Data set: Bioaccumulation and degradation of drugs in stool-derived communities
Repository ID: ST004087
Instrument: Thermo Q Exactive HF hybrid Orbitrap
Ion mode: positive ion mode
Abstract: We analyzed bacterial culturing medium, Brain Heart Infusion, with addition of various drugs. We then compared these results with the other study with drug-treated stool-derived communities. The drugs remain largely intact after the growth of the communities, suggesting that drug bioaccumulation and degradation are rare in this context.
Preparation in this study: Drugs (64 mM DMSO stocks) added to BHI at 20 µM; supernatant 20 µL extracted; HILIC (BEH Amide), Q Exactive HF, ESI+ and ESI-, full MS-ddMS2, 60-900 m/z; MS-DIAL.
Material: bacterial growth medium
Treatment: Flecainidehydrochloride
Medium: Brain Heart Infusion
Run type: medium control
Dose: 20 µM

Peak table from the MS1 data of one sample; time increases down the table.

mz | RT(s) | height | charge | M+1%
528.2306 | 162 | 3.0e6 | - | -
375.1877 | 162 | 2.3e6 | - | -
271.1291 | 162 | 1.8e6 | - | -
280.2021 | 162 | 1.8e6 | - | -
276.1381 | 162 | 1.2e6 | - | -
635.2847 | 162 | 1.0e6 | 1 | 37
589.3194 | 162 | 8.4e5 | - | -
199.1079 | 162 | 7.5e5 | - | -
462.2561 | 162 | 7.2e5 | - | -
460.2405 | 162 | 6.0e5 | - | -
459.2449 | 162 | 5.6e5 | - | -
61.5356 | 162 | 5.3e5 | - | -
524.2467 | 162 | 5.0e5 | - | -
425.2510 | 162 | 5.0e5 | - | -
485.2723 | 162 | 4.4e5 | - | -
857.4244 | 162 | 4.4e5 | - | -
372.1881 | 162 | 4.1e5 | - | -
61.5366 | 162 | 4.1e5 | - | -
367.1975 | 162 | 3.9e5 | - | -
397.2199 | 162 | 3.2e5 | - | -
290.1711 | 162 | 4.1e6 | - | -
83.0608 | 162 | 2.4e6 | - | -
423.1978 | 162 | 2.1e6 | - | -
374.2033 | 162 | 1.6e6 | - | -
530.2949 | 162 | 9.9e5 | - | -
418.2294 | 162 | 8.5e5 | - | -
363.1514 | 162 | 8.4e5 | - | -
67.2895 | 162 | 8.4e5 | - | -
565.2620 | 162 | 6.7e5 | - | -
415.2191 | 162 | 6.4e5 | - | -
67.2906 | 162 | 6.0e5 | - | -
492.2668 | 162 | 5.7e5 | - | -
563.3036 | 162 | 5.6e5 | - | -
130.0635 | 162 | 5.6e5 | - | -
388.2078 | 162 | 4.6e5 | - | -
777.3753 | 162 | 4.2e5 | - | -
210.0432 | 162 | 4.1e5 | - | -
273.1447 | 162 | 4.0e5 | - | -
337.1997 | 162 | 3.9e5 | - | -
148.0605 | 162 | 3.8e5 | - | -
448.2403 | 162 | 3.7e5 | - | -
315.1663 | 162 | 3.9e6 | - | -
755.3936 | 162 | 3.2e6 | 1 | 45
214.1187 | 162 | 2.0e6 | - | -
362.1923 | 162 | 1.5e6 | - | -
892.9476 | 162 | 1.1e6 | - | -
508.2393 | 162 | 8.8e5 | - | -
206.1024 | 162 | 7.2e5 | - | -
244.1657 | 162 | 6.9e5 | - | -
671.3506 | 162 | 6.7e5 | 1 | 47
212.1031 | 162 | 6.6e5 | - | -
391.2189 | 162 | 6.3e5 | - | -
385.2081 | 162 | 5.7e5 | - | -
503.2830 | 162 | 5.4e5 | - | -
360.1879 | 162 | 4.4e5 | - | -
337.1494 | 162 | 4.2e5 | - | -
251.1141 | 162 | 4.1e5 | - | -
330.1664 | 162 | 4.1e5 | - | -
369.1762 | 162 | 4.1e5 | - | -
399.2239 | 162 | 4.0e5 | - | -
577.3350 | 162 | 3.6e5 | - | -
421.2078 | 162 | 3.3e5 | - | -
614.8403 | 162 | 3.3e5 | - | -
461.2240 | 162 | 3.3e5 | - | -
456.3182 | 163 | 2.1e6 | 1 | 25
278.1169 | 163 | 1.8e6 | - | -
84.0448 | 163 | 1.6e6 | - | -
311.1238 | 163 | 1.5e6 | - | -
121.0627 | 163 | 1.1e6 | - | -
373.2560 | 163 | 1.1e6 | - | -
879.4569 | 163 | 8.6e5 | 1 | 40
419.2431 | 163 | 8.1e5 | - | -
646.3415 | 163 | 7.9e5 | - | -
665.3145 | 163 | 7.4e5 | - | -
419.2137 | 163 | 6.9e5 | - | -
425.1069 | 163 | 6.0e5 | - | -
504.2661 | 163 | 4.4e5 | - | -
606.2979 | 163 | 4.2e5 | - | -
384.1759 | 163 | 3.6e5 | - | -
300.1555 | 163 | 3.4e5 | - | -
79.0217 | 163 | 4.0e6 | - | -
466.2275 | 163 | 3.7e6 | 1 | 24
348.1768 | 163 | 3.0e6 | 1 | 17
184.0718 | 163 | 2.7e6 | - | -
381.1872 | 163 | 1.6e6 | 1 | 18
333.1767 | 163 | 1.4e6 | - | -
288.1556 | 163 | 1.3e6 | - | -
337.1607 | 163 | 1.2e6 | - | -
361.2084 | 163 | 1.0e6 | - | -
513.3395 | 163 | 1.0e6 | - | -
545.2355 | 163 | 9.2e5 | - | -
158.1176 | 163 | 7.7e5 | - | -
296.1243 | 163 | 7.6e5 | - | -
297.1083 | 163 | 7.5e5 | - | -
377.2033 | 163 | 7.2e5 | - | -
892.4465 | 163 | 6.3e5 | - | -
506.2337 | 163 | 6.2e5 | - | -
529.2977 | 163 | 5.9e5 | - | -
474.2564 | 163 | 5.5e5 | - | -
277.1589 | 163 | 5.4e5 | - | -
260.1242 | 163 | 5.2e5 | - | -
227.1391 | 163 | 4.8e5 | - | -
202.1227 | 163 | 4.3e5 | - | -
382.1608 | 163 | 3.9e5 | - | -
98.0604 | 163 | 3.8e5 | - | -
111.0598 | 163 | 3.3e5 | - | -
593.3128 | 163 | 3.2e5 | - | -
244.0939 | 164 | 4.5e6 | - | -
257.1609 | 164 | 4.4e6 | 1 | 12
304.1504 | 164 | 3.8e6 | 1 | 14
571.3089 | 164 | 2.3e6 | 1 | 28
134.0813 | 164 | 1.6e6 | - | -
95.0607 | 164 | 1.5e6 | - | -
421.2557 | 164 | 7.2e5 | - | -
609.2277 | 164 | 6.9e5 | - | -
152.0569 | 164 | 6.8e5 | - | -
835.4185 | 164 | 6.8e5 | - | -
432.2455 | 164 | 6.3e5 | - | -
413.2028 | 164 | 5.7e5 | - | -
272.1242 | 164 | 5.3e5 | - | -
188.0916 | 164 | 5.2e5 | - | -
393.1782 | 164 | 5.0e5 | - | -
438.2350 | 164 | 3.8e5 | - | -
390.1871 | 164 | 3.4e6 | 1 | 17
376.1716 | 164 | 3.1e6 | 1 | 17
244.6471 | 164 | 2.6e6 | 2 | 29
528.2662 | 164 | 2.3e6 | 1 | 24
662.3260 | 164 | 2.0e6 | - | -
488.2878 | 164 | 1.9e6 | 1 | 23
301.1508 | 164 | 1.7e6 | - | -
345.1766 | 164 | 1.6e6 | - | -
450.2561 | 164 | 1.5e6 | - | -
422.2136 | 164 | 1.4e6 | - | -
162.0761 | 164 | 1.4e6 | - | -
868.4043 | 164 | 1.1e6 | - | -
359.1927 | 164 | 1.1e6 | - | -
284.1969 | 164 | 1.0e6 | - | -
559.3276 | 164 | 1.0e6 | 1 | 47
282.1814 | 164 | 9.6e5 | - | -
471.2564 | 164 | 8.3e5 | - | -
327.1664 | 164 | 6.9e5 | - | -
472.2045 | 164 | 5.3e5 | - | -
182.9853 | 164 | 4.9e5 | - | -
406.1821 | 164 | 3.7e5 | - | -
357.1770 | 164 | 3.7e6 | 1 | 13
120.0810 | 164 | 1.7e6 | - | -
91.5540 | 164 | 1.6e6 | - | -
212.1758 | 164 | 1.6e6 | - | -
416.2867 | 164 | 1.5e6 | 1 | 20
338.1352 | 164 | 7.7e5 | - | -
387.1508 | 164 | 6.2e5 | - | -
223.1555 | 164 | 5.1e5 | - | -
447.2084 | 164 | 4.8e5 | - | -
224.1129 | 164 | 4.2e5 | - | -
239.1140 | 164 | 4.0e5 | - | -
288.1667 | 164 | 3.8e5 | - | -
423.2597 | 164 | 3.7e5 | - | -
158.0812 | 164 | 3.5e5 | - | -
310.1399 | 165 | 3.0e6 | - | -
91.5521 | 165 | 2.5e6 | - | -
157.0973 | 165 | 2.1e6 | - | -
110.0715 | 165 | 2.0e6 | - | -
251.1504 | 165 | 1.7e6 | - | -
478.2302 | 165 | 1.5e6 | 1 | 23
129.1024 | 165 | 1.5e6 | - | -
316.1505 | 165 | 1.3e6 | - | -
543.2773 | 165 | 1.3e6 | 1 | 30
458.2248 | 165 | 1.1e6 | - | -
516.2667 | 165 | 1.0e6 | - | -
393.2500 | 165 | 9.8e5 | - | -
275.1351 | 165 | 9.7e5 | - | -
64.7019 | 165 | 9.0e5 | - | -
386.2034 | 165 | 8.3e5 | - | -
193.1316 | 165 | 8.2e5 | - | -
474.3288 | 165 | 6.6e5 | - | -
476.2619 | 165 | 5.3e5 | - | -
484.2661 | 165 | 5.1e5 | - | -
234.1240 | 165 | 4.8e5 | - | -
64.7030 | 165 | 4.5e5 | - | -
319.7155 | 165 | 4.1e5 | - | -
91.8030 | 165 | 4.1e5 | - | -
352.1982 | 165 | 3.6e5 | - | -
393.2247 | 165 | 3.5e5 | - | -
144.0656 | 165 | 3.3e5 | - | -
359.2654 | 165 | 3.7e6 | - | -
573.3145 | 165 | 2.4e6 | 1 | 32
595.3199 | 165 | 2.1e6 | - | -
231.1107 | 165 | 1.9e6 | - | -
263.1140 | 165 | 1.5e6 | - | -
375.2392 | 165 | 9.7e5 | - | -
328.1980 | 165 | 8.2e5 | - | -
279.1452 | 165 | 7.4e5 | - | -
284.1219 | 165 | 7.3e5 | - | -
322.1430 | 165 | 6.6e5 | - | -
295.2494 | 165 | 6.2e5 | - | -
661.2864 | 165 | 4.7e5 | - | -
458.3089 | 165 | 4.6e5 | - | -
291.6661 | 165 | 4.3e5 | - | -
674.2993 | 165 | 4.2e5 | - | -
302.1459 | 165 | 3.9e5 | - | -
502.3231 | 165 | 3.5e5 | - | -
142.0976 | 166 | 3.7e6 | - | -
360.1500 | 166 | 2.8e6 | - | -
345.2498 | 166 | 2.8e6 | 1 | 14
422.2496 | 166 | 2.1e6 | - | -
357.2497 | 166 | 1.9e6 | - | -
557.3660 | 166 | 1.6e6 | 1 | 26
659.3366 | 166 | 1.0e6 | - | -
218.1137 | 166 | 8.6e5 | - | -
562.2723 | 166 | 8.2e5 | - | -
385.2561 | 166 | 7.8e5 | - | -
515.2832 | 166 | 7.7e5 | - | -
265.1298 | 166 | 5.8e5 | - | -
363.1872 | 166 | 5.1e5 | - | -
326.1345 | 166 | 4.5e5 | - | -
638.4234 | 166 | 4.0e5 | - | -
334.1608 | 166 | 4.6e6 | 1 | 12
79.0217 | 166 | 4.2e6 | - | -
374.6886 | 166 | 3.7e6 | 2 | 71
336.2281 | 166 | 3.6e6 | - | -
253.0932 | 166 | 3.1e6 | - | -
233.1497 | 166 | 2.1e6 | - | -
304.1614 | 166 | 1.4e6 | - | -
287.1172 | 166 | 1.4e6 | - | -
446.2245 | 166 | 1.3e6 | - | -
687.3335 | 166 | 1.2e6 | 2 | 89
499.2585 | 166 | 9.8e5 | - | -
432.2080 | 166 | 9.2e5 | - | -
254.6480 | 166 | 7.4e5 | - | -
647.3244 | 166 | 6.6e5 | - | -
409.1818 | 166 | 5.3e5 | - | -
274.1762 | 166 | 4.8e5 | - | -
404.7556 | 166 | 4.6e5 | - | -
557.2929 | 166 | 4.2e5 | - | -
248.1131 | 166 | 4.1e5 | - | -
85.0764 | 166 | 3.6e5 | - | -
465.1652 | 167 | 4.7e6 | 1 | 19
149.0267 | 167 | 3.8e6 | - | -
64.5265 | 167 | 3.5e6 | - | -
368.2298 | 167 | 2.5e6 | 1 | 21
383.2038 | 167 | 1.8e6 | - | -
188.0351 | 167 | 1.4e6 | - | -
722.3175 | 167 | 1.4e6 | 1 | 33
653.3618 | 167 | 1.4e6 | - | -
357.1884 | 167 | 1.0e6 | - | -
432.1553 | 167 | 9.9e5 | - | -
180.0866 | 167 | 9.7e5 | - | -
170.1653 | 167 | 9.4e5 | - | -
303.1454 | 167 | 8.0e5 | - | -
167.0528 | 167 | 7.5e5 | - | -
408.1977 | 167 | 7.1e5 | - | -
454.1934 | 167 | 6.5e5 | - | -
334.1437 | 167 | 6.4e5 | - | -
253.1294 | 167 | 5.6e5 | - | -
75.0268 | 167 | 5.4e5 | - | -
340.1980 | 167 | 4.0e6 | - | -
364.1616 | 167 | 2.0e6 | - | -
231.0976 | 167 | 1.9e6 | - | -
502.2508 | 167 | 1.6e6 | - | -
179.1285 | 167 | 8.5e5 | - | -
502.2162 | 167 | 8.1e5 | - | -
430.2776 | 167 | 4.6e5 | - | -
289.1393 | 167 | 3.8e5 | - | -
368.1459 | 167 | 3.5e5 | - | -
230.1862 | 167 | 4.2e6 | - | -
656.3805 | 167 | 3.0e6 | 1 | 40
389.2033 | 167 | 2.9e6 | - | -
263.1064 | 167 | 2.6e6 | - | -
125.0003 | 167 | 2.1e6 | - | -
274.0920 | 167 | 1.9e6 | - | -
265.0850 | 167 | 1.8e6 | - | -
361.1983 | 167 | 1.6e6 | - | -
328.6937 | 167 | 1.2e6 | 2 | 39
423.2603 | 167 | 1.0e6 | - | -
623.3162 | 167 | 8.7e5 | - | -
433.1932 | 167 | 7.0e5 | - | -
296.0657 | 167 | 6.6e5 | - | -
125.0711 | 167 | 6.1e5 | - | -
424.2191 | 167 | 5.9e5 | - | -
98.9847 | 167 | 5.4e5 | - | -
523.2266 | 167 | 5.0e5 | - | -
241.1297 | 167 | 4.9e5 | - | -
184.0734 | 168 | 3.9e6 | - | -
545.3078 | 168 | 2.8e6 | - | -
519.2295 | 168 | 2.5e6 | - | -
252.1710 | 168 | 2.3e6 | - | -
329.1825 | 168 | 2.1e6 | - | -
198.1238 | 168 | 1.8e6 | - | -
259.2749 | 168 | 1.6e6 | - | -
64.7777 | 168 | 1.5e6 | - | -
256.9532 | 168 | 1.4e6 | - | -
467.2617 | 168 | 9.8e5 | - | -
292.1503 | 168 | 9.6e5 | - | -
316.1629 | 168 | 9.3e5 | - | -
573.2882 | 168 | 9.1e5 | - | -
64.7787 | 168 | 8.8e5 | - | -
488.3076 | 168 | 5.8e5 | - | -
449.2244 | 168 | 5.7e5 | - | -
604.3556 | 168 | 4.5e5 | - | -
259.1074 | 168 | 2.6e6 | - | -
477.2194 | 168 | 2.4e6 | - | -
551.2850 | 168 | 1.8e6 | - | -
440.2252 | 168 | 1.1e6 | - | -
608.2959 | 168 | 1.1e6 | - | -
650.3667 | 168 | 9.4e5 | - | -
303.1550 | 168 | 8.2e5 | - | -
296.1604 | 168 | 7.8e5 | - | -
213.0161 | 168 | 6.0e5 | - | -
338.1828 | 168 | 5.9e5 | - | -
577.2831 | 168 | 3.7e5 | - | -
437.2508 | 168 | 3.5e6 | 1 | 24
109.0690 | 168 | 3.1e6 | - | -
333.1919 | 168 | 2.8e6 | 1 | 28
325.0430 | 168 | 1.5e6 | - | -
239.1392 | 168 | 1.5e6 | - | -
83.0608 | 168 | 1.3e6 | - | -
192.0867 | 168 | 1.2e6 | - | -
227.1029 | 168 | 1.1e6 | - | -
598.3923 | 168 | 9.8e5 | - | -
61.0317 | 168 | 9.8e5 | - | -
460.3133 | 168 | 7.5e5 | - | -
660.3205 | 168 | 7.4e5 | - | -
61.0326 | 168 | 6.9e5 | - | -
415.2272 | 168 | 6.7e5 | - | -
457.2405 | 168 | 6.7e5 | - | -
442.2776 | 168 | 6.7e5 | - | -
302.5224 | 168 | 6.4e5 | - | -
245.1262 | 168 | 6.1e5 | - | -
241.6580 | 168 | 5.2e5 | - | -
490.2512 | 168 | 5.2e5 | - | -
123.0555 | 168 | 3.4e5 | - | -
319.1402 | 169 | 2.7e6 | - | -
362.1560 | 169 | 2.6e6 | - | -
588.2991 | 169 | 2.6e6 | - | -
431.2136 | 169 | 2.1e6 | - | -
274.1397 | 169 | 1.5e6 | - | -
390.1981 | 169 | 1.3e6 | - | -
398.2037 | 169 | 1.1e6 | - | -
606.2614 | 169 | 1.1e6 | - | -
423.2353 | 169 | 9.8e5 | - | -
579.8285 | 169 | 8.3e5 | - | -
780.4979 | 169 | 8.2e5 | - | -
297.1080 | 169 | 6.6e5 | - | -
504.2296 | 169 | 6.5e5 | - | -
70.0293 | 169 | 6.5e5 | - | -
243.1704 | 169 | 5.7e5 | - | -
456.2933 | 169 | 5.1e5 | - | -
414.2087 | 169 | 4.9e5 | - | -
631.3232 | 169 | 4.5e6 | 1 | 36
302.1349 | 169 | 2.0e6 | - | -
199.0827 | 169 | 1.8e6 | - | -
248.1243 | 169 | 1.5e6 | - | -
436.2404 | 169 | 1.3e6 | - | -
74.0242 | 169 | 1.3e6 | - | -
98.0241 | 169 | 1.2e6 | - | -
387.1988 | 169 | 9.4e5 | - | -
134.0581 | 169 | 9.3e5 | - | -
531.2779 | 169 | 9.0e5 | - | -
131.0340 | 169 | 8.9e5 | - | -
155.0428 | 169 | 8.8e5 | - | -
226.1551 | 169 | 7.8e5 | - | -
299.1005 | 169 | 7.4e5 | - | -
72.0500 | 169 | 7.1e5 | - | -
346.1613 | 169 | 6.9e5 | - | -
359.1564 | 169 | 6.8e5 | - | -
239.1505 | 169 | 6.7e5 | - | -
391.1824 | 169 | 6.5e5 | - | -
63.2034 | 169 | 6.1e5 | - | -
65.0496 | 169 | 5.8e5 | - | -
395.2292 | 169 | 5.5e5 | - | -
261.1938 | 169 | 5.3e5 | - | -
72.0511 | 169 | 5.3e5 | - | -
97.0400 | 169 | 3.9e5 | - | -
63.2592 | 169 | 3.8e5 | - | -
389.2508 | 170 | 3.4e6 | - | -
270.1644 | 170 | 3.2e6 | - | -
201.0871 | 170 | 3.2e6 | - | -
151.0794 | 170 | 2.9e6 | - | -
385.1291 | 170 | 2.5e6 | 1 | 17
620.2777 | 170 | 2.2e6 | - | -
428.2868 | 170 | 1.8e6 | - | -
343.1728 | 170 | 1.7e6 | - | -
453.2460 | 170 | 1.7e6 | - | -
149.0576 | 170 | 1.6e6 | - | -
275.1253 | 170 | 1.6e6 | - | -
370.2085 | 170 | 1.1e6 | - | -
289.1508 | 170 | 1.1e6 | - | -
332.2377 | 170 | 9.9e5 | - | -
150.0762 | 170 | 8.4e5 | - | -
65.0485 | 170 | 8.3e5 | - | -
417.1984 | 170 | 7.3e5 | - | -
171.0765 | 170 | 7.2e5 | - | -
377.2216 | 170 | 6.7e5 | - | -
509.2731 | 170 | 6.1e5 | - | -
156.0769 | 170 | 5.9e5 | - | -
264.1080 | 170 | 5.6e5 | - | -
600.3582 | 170 | 5.5e5 | - | -
483.2565 | 170 | 5.3e5 | - | -
367.1715 | 170 | 4.5e5 | - | -
114.0664 | 170 | 3.8e5 | - | -
